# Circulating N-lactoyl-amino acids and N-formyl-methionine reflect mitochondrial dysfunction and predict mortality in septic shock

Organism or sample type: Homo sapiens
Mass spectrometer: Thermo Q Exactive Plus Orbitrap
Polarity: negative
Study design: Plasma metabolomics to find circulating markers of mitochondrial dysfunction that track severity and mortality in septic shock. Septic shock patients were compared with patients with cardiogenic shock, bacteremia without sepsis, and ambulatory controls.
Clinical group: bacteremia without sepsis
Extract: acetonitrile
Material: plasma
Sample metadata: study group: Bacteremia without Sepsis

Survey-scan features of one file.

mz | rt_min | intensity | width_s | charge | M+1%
165.019 | 2.69 | 4.3e4 | 49 | - | -
173.004 | 2.69 | 4.2e4 | 15 | - | -
331.177 | 2.69 | 3.9e4 | 14 | - | -
86.998 | 2.69 | 3.9e4 | 17 | - | -
204.979 | 2.69 | 3.5e4 | 21 | - | -
102.010 | 2.69 | 2.8e4 | 30 | - | -
275.036 | 2.69 | 2.8e4 | 7 | - | -
96.970 | 2.71 | 2.6e5 | 20 | - | -
87.006 | 2.71 | 2.0e5 | 10 | - | -
269.151 | 2.71 | 1.8e5 | 24 | 1 | 16
165.092 | 2.71 | 1.2e5 | 24 | - | -
154.062 | 2.71 | 8.7e4 | 29 | - | -
89.043 | 2.71 | 7.1e4 | 20 | - | -
99.045 | 2.71 | 5.7e4 | 30 | - | -
897.620 | 2.71 | 3.2e4 | 25 | - | -
123.045 | 2.71 | 3.2e4 | 33 | - | -
237.973 | 2.71 | 3.1e4 | 21 | - | -
274.087 | 2.71 | 2.9e4 | 16 | - | -
511.303 | 2.73 | 1.7e5 | 23 | 1 | 27
149.045 | 2.73 | 1.3e5 | 20 | - | -
197.032 | 2.73 | 1.2e5 | 15 | - | -
125.900 | 2.73 | 7.7e4 | 17 | - | -
265.057 | 2.73 | 6.6e4 | 23 | - | -
212.981 | 2.73 | 6.5e4 | 19 | - | -
105.038 | 2.73 | 6.0e4 | 40 | - | -
215.990 | 2.73 | 5.3e4 | 18 | - | -
405.265 | 2.73 | 4.8e4 | 23 | - | -
208.061 | 2.73 | 4.3e4 | 21 | - | -
237.062 | 2.73 | 4.3e4 | 29 | - | -
561.315 | 2.73 | 4.0e4 | 21 | - | -
143.916 | 2.73 | 3.4e4 | 15 | - | -
201.020 | 2.73 | 3.0e4 | 19 | - | -
506.265 | 2.75 | 1.2e5 | 30 | - | -
203.042 | 2.75 | 1.0e5 | 10 | - | -
140.047 | 2.75 | 9.6e4 | 10 | - | -
221.067 | 2.75 | 8.0e4 | 20 | - | -
228.028 | 2.75 | 5.7e4 | 21 | - | -
166.027 | 2.75 | 4.7e4 | 21 | - | -
234.048 | 2.75 | 3.8e4 | 14 | - | -
209.068 | 2.75 | 3.4e4 | 15 | - | -
570.342 | 2.75 | 3.4e4 | 25 | - | -
258.044 | 2.75 | 3.3e4 | 23 | - | -
381.156 | 2.75 | 2.9e4 | 24 | - | -
289.221 | 2.75 | 2.9e4 | 16 | - | -
317.099 | 2.77 | 6.2e4 | 11 | - | -
165.078 | 2.77 | 3.5e4 | 15 | - | -
211.056 | 2.77 | 3.1e4 | 10 | - | -
313.025 | 2.77 | 2.9e4 | 16 | - | -
416.022 | 2.77 | 2.8e4 | 28 | - | -
197.022 | 2.77 | 2.7e4 | 8 | - | -
205.039 | 2.77 | 2.6e4 | 8 | - | -
293.055 | 2.79 | 8.1e5 | 12 | 1 | 12
257.078 | 2.79 | 4.7e5 | 12 | 1 | 12
227.087 | 2.79 | 2.3e5 | 15 | - | -
125.036 | 2.79 | 2.3e5 | 12 | - | -
167.066 | 2.79 | 2.0e5 | 15 | - | -
119.068 | 2.79 | 4.4e4 | 23 | - | -
348.104 | 2.79 | 3.2e4 | 8 | - | -
143.108 | 2.81 | 6.3e5 | 22 | 1 | 10
200.017 | 2.81 | 5.2e5 | 20 | - | -
197.007 | 2.81 | 4.9e5 | 21 | 1 | 7
320.074 | 2.81 | 3.1e5 | 10 | 1 | 11
144.967 | 2.81 | 9.5e4 | 23 | - | -
349.242 | 2.81 | 6.3e4 | 20 | - | -
117.051 | 2.81 | 5.9e4 | 23 | - | -
119.060 | 2.83 | 6.0e4 | 23 | - | -
345.094 | 2.83 | 5.0e4 | 11 | - | -
117.052 | 2.83 | 5.0e4 | 18 | - | -
145.025 | 2.83 | 4.0e4 | 24 | - | -
268.067 | 2.83 | 3.9e4 | 17 | - | -
245.231 | 2.83 | 3.6e4 | 16 | - | -
572.243 | 2.83 | 3.6e4 | 19 | - | -
255.082 | 2.83 | 3.1e4 | 6 | - | -
234.963 | 2.83 | 2.9e4 | 21 | - | -
117.060 | 2.85 | 5.6e4 | 21 | - | -
199.038 | 2.85 | 4.7e4 | 12 | - | -
436.136 | 2.85 | 4.1e4 | 5 | - | -
467.302 | 2.85 | 4.1e4 | 28 | - | -
241.092 | 2.85 | 4.1e4 | 21 | - | -
227.054 | 2.85 | 3.4e4 | 15 | - | -
199.059 | 2.85 | 3.1e4 | 16 | - | -
449.106 | 2.85 | 2.7e4 | 5 | - | -
86.970 | 2.87 | 1.2e5 | 29 | - | -
218.989 | 2.87 | 1.2e5 | 24 | - | -
130.011 | 2.87 | 1.0e5 | 26 | - | -
196.048 | 2.87 | 8.9e4 | 14 | - | -
155.071 | 2.87 | 6.1e4 | 34 | - | -
151.997 | 2.87 | 5.0e4 | 24 | - | -
251.077 | 2.87 | 2.9e4 | 9 | - | -
321.096 | 2.87 | 2.8e4 | 15 | - | -
307.005 | 2.87 | 2.7e4 | 14 | - | -
169.012 | 2.89 | 3.6e5 | 29 | - | -
131.071 | 2.89 | 2.9e5 | 24 | - | -
127.001 | 2.89 | 2.3e5 | 30 | - | -
172.022 | 2.89 | 2.3e5 | 25 | - | -
203.027 | 2.89 | 1.4e5 | 21 | - | -
221.999 | 2.89 | 1.2e5 | 23 | - | -
261.074 | 2.89 | 8.5e4 | 20 | - | -
163.061 | 2.89 | 5.9e4 | 13 | - | -
310.015 | 2.89 | 5.0e4 | 19 | - | -
